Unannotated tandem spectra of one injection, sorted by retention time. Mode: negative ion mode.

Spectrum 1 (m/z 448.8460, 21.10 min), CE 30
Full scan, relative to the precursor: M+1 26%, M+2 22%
<moz>370.8684 412.8248</moz>
<relInt>15 1000</relInt>

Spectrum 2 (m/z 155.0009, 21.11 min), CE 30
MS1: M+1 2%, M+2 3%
<moz>58.9835 59.0128 136.9358</moz>
<relInt>18 1000 18</relInt>

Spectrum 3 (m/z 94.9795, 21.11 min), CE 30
<moz>76.9255 76.9690 94.9796</moz>
<relInt>13 1000 265</relInt>

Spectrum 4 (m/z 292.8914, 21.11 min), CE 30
<moz>232.9244 274.8809 292.8914</moz>
<relInt>238 1000 255</relInt>

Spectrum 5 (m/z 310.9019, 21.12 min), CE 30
<moz>232.9240 274.8809 292.8914</moz>
<relInt>22 1000 563</relInt>

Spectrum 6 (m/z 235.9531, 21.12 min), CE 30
<moz>59.0128 61.9873 217.9089</moz>
<relInt>17 1000 26</relInt>

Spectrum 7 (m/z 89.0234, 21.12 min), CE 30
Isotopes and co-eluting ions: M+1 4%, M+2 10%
<moz>51.9281 71.0128 85.8841 85.8871 87.0077 89.0234</moz>
<relInt>13 21 13 16 22 1000</relInt>

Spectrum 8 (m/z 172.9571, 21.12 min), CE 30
<moz>76.9688 136.9356 154.8218 154.9465 172.9572</moz>
<relInt>11 12 12 1000 133</relInt>

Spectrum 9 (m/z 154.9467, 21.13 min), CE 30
<moz>59.0128 136.9358 154.9464</moz>
<relInt>1000 16 165</relInt>

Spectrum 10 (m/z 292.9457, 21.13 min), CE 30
<moz>232.9243 274.8807</moz>
<relInt>227 1000</relInt>

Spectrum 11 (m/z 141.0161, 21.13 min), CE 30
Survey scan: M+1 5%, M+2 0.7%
<moz>59.0127 85.8875 98.0939 102.8781 121.9729 130.0578</moz>
<relInt>1000 368 252 231 240 241</relInt>

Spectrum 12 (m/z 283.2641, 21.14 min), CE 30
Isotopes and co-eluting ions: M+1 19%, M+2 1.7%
<moz>201.0247 283.2641</moz>
<relInt>13 1000</relInt>

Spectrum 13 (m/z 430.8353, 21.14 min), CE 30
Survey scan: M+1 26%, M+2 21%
<moz>412.8250</moz>
<relInt>1000</relInt>

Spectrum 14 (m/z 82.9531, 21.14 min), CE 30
<moz>66.9581 82.9531</moz>
<relInt>35 1000</relInt>

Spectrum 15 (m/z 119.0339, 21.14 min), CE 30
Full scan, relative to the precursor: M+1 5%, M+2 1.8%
<moz>69.2491 70.2502 85.6111 88.8248 102.9278 111.3130</moz>
<relInt>775 732 883 762 773 1000</relInt>

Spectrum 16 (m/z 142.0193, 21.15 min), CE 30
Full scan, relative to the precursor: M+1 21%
<moz>59.0128 60.0162</moz>
<relInt>1000 603</relInt>

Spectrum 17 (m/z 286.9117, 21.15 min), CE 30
<moz>232.9243</moz>
<relInt>1000</relInt>

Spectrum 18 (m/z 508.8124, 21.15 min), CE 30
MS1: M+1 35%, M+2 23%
<moz>57.0116 85.8856 135.8231 150.8900 166.8692 313.7355 325.1394 333.9805 393.8572 412.8240 490.7701 490.8018 508.8125</moz>
<relInt>5 5 5 5 6 6 6 5 6 54 6 344 1000</relInt>

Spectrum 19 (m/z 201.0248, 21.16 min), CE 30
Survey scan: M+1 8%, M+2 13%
<moz>58.9833 59.0128 157.0348 159.0141 201.0249</moz>
<relInt>10 1000 104 31 297</relInt>

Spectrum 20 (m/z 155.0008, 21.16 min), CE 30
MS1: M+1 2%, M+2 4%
<moz>58.9834 59.0127 59.0412 136.9358</moz>
<relInt>24 1000 14 20</relInt>

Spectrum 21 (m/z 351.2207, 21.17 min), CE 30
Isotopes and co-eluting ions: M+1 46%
<moz>57.0396 116.9276 227.9106 230.8297 239.9202 255.2327 274.8806 285.2977 292.8909 294.8883 314.8733 327.9004 332.8463</moz>
<relInt>32 364 34 36 36 1000 351 39 305 49 120 37 75</relInt>

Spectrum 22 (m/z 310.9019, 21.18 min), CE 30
<moz>232.9242 274.8809 292.8914</moz>
<relInt>26 1000 562</relInt>

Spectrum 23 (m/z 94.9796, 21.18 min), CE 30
<moz>76.9690 94.9796</moz>
<relInt>1000 269</relInt>

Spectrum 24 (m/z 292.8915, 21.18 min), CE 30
<moz>232.9243 274.8808 292.8913</moz>
<relInt>225 1000 241</relInt>

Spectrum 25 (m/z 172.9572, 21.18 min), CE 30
<moz>76.9688 136.9354 154.8218 154.9464 172.9571</moz>
<relInt>12 12 12 1000 125</relInt>

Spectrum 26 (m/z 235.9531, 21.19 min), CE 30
<moz>59.0127 61.9872 217.9090</moz>
<relInt>15 1000 29</relInt>

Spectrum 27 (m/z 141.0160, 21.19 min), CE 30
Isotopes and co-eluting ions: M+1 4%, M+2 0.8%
<moz>50.9922 58.0207 59.0127 60.0042 107.8611</moz>
<relInt>176 179 1000 194 192</relInt>

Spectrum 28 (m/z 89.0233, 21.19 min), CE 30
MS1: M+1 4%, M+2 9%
<moz>65.0653 71.0126 87.0076 89.0233</moz>
<relInt>15 29 18 1000</relInt>

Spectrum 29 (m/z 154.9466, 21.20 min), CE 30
<moz>59.0127 136.9358 154.9465</moz>
<relInt>1000 17 170</relInt>

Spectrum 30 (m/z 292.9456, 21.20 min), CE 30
<moz>232.9243 274.8807</moz>
<relInt>215 1000</relInt>

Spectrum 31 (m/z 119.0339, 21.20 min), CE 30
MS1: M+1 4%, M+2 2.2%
<moz>56.2323 59.0127 67.3849 73.6825 82.6677 99.2174 99.7537 103.3231</moz>
<relInt>928 930 861 1000 863 914 862 967</relInt>

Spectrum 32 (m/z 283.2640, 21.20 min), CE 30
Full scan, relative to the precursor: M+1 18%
<moz>201.0247 283.2642</moz>
<relInt>12 1000</relInt>

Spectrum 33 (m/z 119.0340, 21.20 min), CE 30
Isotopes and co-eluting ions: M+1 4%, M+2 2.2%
<moz>56.9793 64.9657 75.0523 94.0287 99.0423 102.8627 113.0470</moz>
<relInt>767 1000 928 871 876 849 831</relInt>

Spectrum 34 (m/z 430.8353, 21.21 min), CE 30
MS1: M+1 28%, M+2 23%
<moz>412.8246</moz>
<relInt>1000</relInt>

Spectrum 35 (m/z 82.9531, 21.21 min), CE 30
<moz>66.9581 82.9531</moz>
<relInt>41 1000</relInt>

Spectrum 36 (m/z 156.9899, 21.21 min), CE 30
<moz>59.0127 60.0160 61.0169 96.9752</moz>
<relInt>1000 18 59 19</relInt>

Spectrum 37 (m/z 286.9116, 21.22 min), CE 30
<moz>232.9244</moz>
<relInt>1000</relInt>

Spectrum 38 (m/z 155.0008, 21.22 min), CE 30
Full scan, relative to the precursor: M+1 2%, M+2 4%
<moz>58.9834 59.0127 59.0413 136.9358</moz>
<relInt>20 1000 13 22</relInt>

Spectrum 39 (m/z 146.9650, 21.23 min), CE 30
<moz>52.6140 52.8184 59.1766 61.9872 73.7486 83.0150 94.5403 100.9088 107.2806 110.7421 119.7958 133.4538</moz>
<relInt>102 93 107 1000 102 98 103 119 102 99 93 103</relInt>

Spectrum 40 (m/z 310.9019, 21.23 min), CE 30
<moz>232.9246 274.8807 292.8913</moz>
<relInt>21 1000 574</relInt>

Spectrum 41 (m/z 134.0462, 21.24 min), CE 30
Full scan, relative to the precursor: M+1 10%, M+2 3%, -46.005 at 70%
<moz>60.9243 92.0244 107.0352 134.0463</moz>
<relInt>14 15 86 1000</relInt>

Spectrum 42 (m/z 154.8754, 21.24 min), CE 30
<moz>58.9834 59.0127 136.9359</moz>
<relInt>15 1000 18</relInt>

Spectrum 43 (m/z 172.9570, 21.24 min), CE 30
<moz>76.9688 136.9355 154.8218 154.9465 172.9572</moz>
<relInt>12 11 13 1000 131</relInt>

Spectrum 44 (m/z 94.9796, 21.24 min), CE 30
<moz>76.9254 76.9689 94.9795</moz>
<relInt>15 1000 275</relInt>

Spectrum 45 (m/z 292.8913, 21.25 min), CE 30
<moz>232.9244 274.8808 292.8913</moz>
<relInt>221 1000 264</relInt>

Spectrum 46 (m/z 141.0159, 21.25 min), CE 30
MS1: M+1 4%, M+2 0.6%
<moz>54.9693 59.0127 64.9031 66.6695 77.5055 87.1490 105.6337 116.2950</moz>
<relInt>248 1000 205 162 229 160 206 217</relInt>

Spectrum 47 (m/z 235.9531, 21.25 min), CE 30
<moz>59.0127 61.9557 61.9872 62.0178 62.0199 217.9088</moz>
<relInt>16 26 1000 12 10 25</relInt>

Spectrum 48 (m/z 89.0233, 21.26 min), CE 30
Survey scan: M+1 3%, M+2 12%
<moz>71.0127 84.9542 87.0076 89.0233</moz>
<relInt>39 17 15 1000</relInt>

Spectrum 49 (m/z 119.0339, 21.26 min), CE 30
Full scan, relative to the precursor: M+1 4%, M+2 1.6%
<moz>68.9204 69.9577 70.0495 95.0034</moz>
<relInt>854 937 1000 925</relInt>

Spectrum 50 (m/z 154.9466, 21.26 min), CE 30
<moz>58.9834 59.0127 136.9358 154.9465</moz>
<relInt>19 1000 17 188</relInt>

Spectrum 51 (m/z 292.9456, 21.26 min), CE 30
<moz>232.9244 274.8809</moz>
<relInt>238 1000</relInt>

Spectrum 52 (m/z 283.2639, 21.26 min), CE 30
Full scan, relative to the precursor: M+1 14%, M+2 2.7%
<moz>201.0247 283.2641</moz>
<relInt>11 1000</relInt>

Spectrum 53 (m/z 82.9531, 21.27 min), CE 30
<moz>66.9582 82.9531</moz>
<relInt>35 1000</relInt>

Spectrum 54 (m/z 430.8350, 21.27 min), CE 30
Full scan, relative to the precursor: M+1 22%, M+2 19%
<moz>314.8736 412.8248</moz>
<relInt>11 1000</relInt>

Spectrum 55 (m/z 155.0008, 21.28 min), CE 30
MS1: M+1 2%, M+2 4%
<moz>58.9834 59.0127 59.0413 136.9358</moz>
<relInt>21 1000 14 19</relInt>

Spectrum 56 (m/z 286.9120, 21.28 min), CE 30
<moz>232.9244</moz>
<relInt>1000</relInt>

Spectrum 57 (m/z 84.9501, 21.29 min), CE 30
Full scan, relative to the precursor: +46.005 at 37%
<moz>68.9551 84.9501</moz>
<relInt>33 1000</relInt>

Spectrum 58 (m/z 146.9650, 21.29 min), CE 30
<moz>54.2004 54.5621 55.6928 59.4406 59.8458 61.9872 80.3500 82.0150 108.1546 133.2552</moz>
<relInt>83 84 95 97 84 1000 90 98 91 101</relInt>

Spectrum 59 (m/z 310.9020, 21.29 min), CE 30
<moz>232.9242 274.8807 292.8913</moz>
<relInt>23 1000 561</relInt>

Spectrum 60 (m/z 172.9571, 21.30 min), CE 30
<moz>76.9688 136.9356 154.8217 154.9465 172.9571</moz>
<relInt>10 11 12 1000 134</relInt>

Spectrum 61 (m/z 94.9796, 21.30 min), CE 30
<moz>76.9252 76.9689 94.9796</moz>
<relInt>19 1000 284</relInt>

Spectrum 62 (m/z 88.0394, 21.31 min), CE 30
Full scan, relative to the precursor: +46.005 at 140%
<moz>55.9661 58.8081 68.4820 70.6336 70.8771 88.0394</moz>
<relInt>20 22 24 21 19 1000</relInt>

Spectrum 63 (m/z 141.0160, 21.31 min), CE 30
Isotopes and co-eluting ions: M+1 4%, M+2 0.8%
<moz>57.1024 59.0128 64.5500 69.4693 69.6437 70.6334 77.1199 84.7292 93.1233 93.3368 93.7273 97.5398 98.6819 128.4090 137.7919</moz>
<relInt>233 1000 209 214 191 242 211 195 221 224 207 225 193 245 221</relInt>

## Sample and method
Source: Mus musculus
Acquired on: Thermo Q Exactive HF-X Orbitrap
Run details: extract: acetonitrile/methanol/water 4/4/2; method: HILIC negative mode; treatment: fed (control); material: Liver; genotype: wild type; chromatography: HILIC; Merck ZIC-HILIC (2.1x100 mm, 3.5 μm)
Study: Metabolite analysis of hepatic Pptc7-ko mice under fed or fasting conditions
